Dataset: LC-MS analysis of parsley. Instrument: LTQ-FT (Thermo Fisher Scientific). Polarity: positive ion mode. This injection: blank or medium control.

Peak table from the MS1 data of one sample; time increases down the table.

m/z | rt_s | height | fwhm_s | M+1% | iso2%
691.1378 | 700 | 5.4e3 | 24 | - | -
552.9176 | 705 | 6.3e3 | 38 | - | -
502.6539 | 705 | 4.2e3 | 19 | - | -
552.9266 | 715 | 5.5e3 | 21 | - | -
691.1515 | 717 | 5.9e3 | 24 | - | -
614.3630 | 720 | 5.5e3 | 26 | - | -
552.9090 | 729 | 6.0e3 | 14 | - | -
391.2839 | 729 | 5.4e3 | 131 | - | -
552.8914 | 736 | 5.4e3 | 17 | - | -
502.6335 | 736 | 4.1e3 | 7 | - | -
614.3190 | 743 | 6.5e3 | 21 | - | -
691.1047 | 746 | 5.8e3 | 14 | - | -
552.8849 | 746 | 5.2e3 | 17 | - | -
502.6253 | 746 | 4.2e3 | 7 | - | -
614.3438 | 753 | 6.6e3 | 14 | - | -
614.3551 | 755 | 6.4e3 | 17 | - | -
552.9213 | 755 | 5.9e3 | 12 | - | -
502.6570 | 755 | 4.3e3 | 9 | - | -
614.3347 | 762 | 8.0e3 | 48 | - | -
691.1247 | 762 | 6.8e3 | 17 | - | -
502.6458 | 762 | 4.9e3 | 33 | - | -
614.3246 | 765 | 7.3e3 | 14 | - | -
552.8944 | 765 | 6.0e3 | 14 | - | -
614.3501 | 774 | 5.8e3 | 14 | - | -
614.3441 | 779 | 7.3e3 | 10 | - | -
552.9110 | 779 | 6.3e3 | 12 | - | -
691.1359 | 779 | 5.8e3 | 14 | - | -
502.6484 | 779 | 4.1e3 | 10 | - | -
614.3291 | 788 | 5.5e3 | 14 | - | -
552.8975 | 788 | 5.1e3 | 17 | - | -
552.8847 | 793 | 6.0e3 | 12 | - | -
614.3126 | 796 | 6.5e3 | 10 | - | -
614.3348 | 800 | 7.7e3 | 31 | - | -
691.1155 | 800 | 6.4e3 | 19 | - | -
502.6405 | 800 | 4.3e3 | 21 | - | -
552.9023 | 812 | 6.8e3 | 31 | - | -
614.3521 | 827 | 1.2e4 | 12 | - | -
552.9185 | 827 | 1.0e4 | 12 | - | -
691.1440 | 827 | 9.9e3 | 12 | - | -
214.0028 | 827 | 9.7e3 | 18 | - | -
502.6544 | 827 | 6.1e3 | 12 | - | -
789.8728 | 827 | 6.0e3 | 14 | - | -
502.6278 | 829 | 5.1e3 | 23 | - | -
614.3227 | 831 | 9.5e3 | 39 | - | -
789.8369 | 831 | 4.6e3 | 18 | - | -
436.3418 | 838 | 6.4e3 | 75 | 35 | -
691.1106 | 840 | 7.8e3 | 49 | - | -
614.3391 | 843 | 7.8e3 | 21 | - | -
552.9063 | 843 | 6.8e3 | 19 | - | -
691.1302 | 843 | 6.7e3 | 37 | - | -
502.6416 | 843 | 4.7e3 | 16 | - | -
324.2068 | 845 | 1.5e4 | 180 | - | -
552.8916 | 845 | 7.4e3 | 49 | - | -
502.6282 | 845 | 4.7e3 | 49 | - | -
614.3047 | 847 | 6.8e3 | 16 | - | -
552.8765 | 847 | 5.9e3 | 23 | - | -
691.0884 | 847 | 5.7e3 | 18 | - | -
502.6162 | 847 | 4.0e3 | 12 | - | -
614.3295 | 854 | 8.0e3 | 31 | - | -
552.8979 | 854 | 7.2e3 | 33 | - | -
502.6341 | 854 | 4.9e3 | 33 | - | -
691.1191 | 856 | 6.8e3 | 16 | - | -
391.2839 | 878 | 7.6e3 | 302 | - | -
552.8864 | 878 | 6.6e3 | 14 | - | -
691.1022 | 878 | 6.2e3 | 14 | - | -
614.2901 | 883 | 7.3e3 | 14 | - | -
552.8627 | 883 | 6.9e3 | 14 | - | -
552.8776 | 885 | 6.7e3 | 21 | - | -
691.0880 | 885 | 5.8e3 | 14 | - | -
614.3032 | 887 | 6.8e3 | 19 | - | -
552.8705 | 887 | 5.3e3 | 19 | - | -
614.3285 | 895 | 6.8e3 | 10 | - | -
552.8969 | 895 | 5.8e3 | 24 | - | -
691.1175 | 895 | 5.6e3 | 10 | - | -
502.6385 | 895 | 4.0e3 | 24 | - | -
614.3357 | 902 | 7.4e3 | 10 | - | -
552.9048 | 902 | 6.3e3 | 22 | - | -
691.1272 | 902 | 5.3e3 | 19 | - | -
502.6446 | 902 | 4.5e3 | 22 | - | -
552.9085 | 904 | 4.3e3 | 36 | - | -
552.8883 | 909 | 5.9e3 | 29 | - | -
614.3518 | 919 | 6.6e3 | 12 | - | -
552.9180 | 919 | 5.7e3 | 10 | - | -
552.8828 | 923 | 4.7e3 | 12 | - | -
552.8912 | 933 | 5.3e3 | 19 | - | -
614.3487 | 938 | 6.2e3 | 12 | - | -
552.9148 | 938 | 4.9e3 | 17 | - | -
614.3113 | 945 | 6.1e3 | 14 | - | -
691.0992 | 945 | 4.8e3 | 31 | - | -
691.1155 | 952 | 5.3e3 | 26 | - | -
614.3391 | 959 | 4.7e3 | 10 | - | -
614.3102 | 962 | 7.0e3 | 19 | - | -
552.8809 | 962 | 6.6e3 | 22 | - | -
502.6192 | 962 | 4.2e3 | 36 | - | -
614.3197 | 969 | 6.0e3 | 29 | - | -
614.3403 | 974 | 5.2e3 | 10 | - | -
691.0865 | 981 | 4.5e3 | 14 | - | -
614.3236 | 986 | 5.9e3 | 17 | - | -
614.3177 | 1000 | 5.8e3 | 7 | - | -
614.3334 | 1010 | 6.7e3 | 17 | - | -
